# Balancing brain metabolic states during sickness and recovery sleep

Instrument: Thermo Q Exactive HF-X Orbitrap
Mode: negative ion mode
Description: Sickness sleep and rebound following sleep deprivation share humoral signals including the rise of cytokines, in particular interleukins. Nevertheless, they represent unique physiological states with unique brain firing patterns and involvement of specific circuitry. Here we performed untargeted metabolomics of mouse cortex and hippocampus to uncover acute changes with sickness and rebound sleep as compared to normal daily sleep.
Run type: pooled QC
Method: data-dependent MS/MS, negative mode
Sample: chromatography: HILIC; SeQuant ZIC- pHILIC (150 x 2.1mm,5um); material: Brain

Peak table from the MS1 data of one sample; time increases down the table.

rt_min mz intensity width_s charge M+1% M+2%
2.96 199.5951 9.5e5 2 - - -
2.96 131.0349 9.4e5 3 - - -
2.96 160.0614 9.2e5 4 - - -
2.96 86.0248 9.1e5 4 - - -
2.96 247.1185 8.7e5 2 - - -
2.96 209.0018 8.6e5 3 - - -
2.96 226.1084 8.0e5 4 - - -
2.96 205.0352 7.9e5 2 - - -
2.96 185.0124 7.5e5 2 - - -
2.96 122.0722 7.5e5 3 - - -
2.96 95.0250 7.4e5 3 - - -
2.96 220.0647 7.0e5 3 - - -
2.96 307.1395 7.0e5 3 - - -
2.96 158.0459 6.7e5 3 - - -
2.96 145.0868 6.6e5 4 - - -
2.96 178.0509 6.6e5 3 - - -
2.96 165.0556 6.4e5 4 - - -
2.96 188.0562 6.3e5 3 - - -
2.96 215.0923 6.3e5 3 - - -
2.96 232.0686 6.3e5 2 - - -
2.96 273.0914 6.2e5 4 - - -
2.96 227.1400 6.2e5 3 - - -
2.96 233.1029 6.0e5 3 - - -
2.96 174.0228 6.0e5 3 - - -
2.96 173.0819 5.9e5 3 - - -
2.96 274.0753 5.7e5 3 - - -
2.96 159.0661 5.6e5 5 - - -
2.96 171.0661 5.5e5 13 - - -
2.96 162.0229 5.5e5 3 - - -
2.96 144.0664 5.5e5 2 - - -
2.96 364.0623 5.5e5 3 - - -
2.97 134.0471 4.1e6 3 - - -
2.97 130.0508 2.8e6 4 - - -
2.97 132.0123 2.5e6 3 - - -
2.97 236.0047 1.9e6 2 - - -
2.97 72.0171 1.8e6 3 - - -
2.97 227.5868 1.4e6 3 2 32 -
2.97 306.0764 1.3e6 4 - - -
2.97 213.0121 1.1e6 3 2 24 -
2.97 241.0828 1.1e6 3 - - -
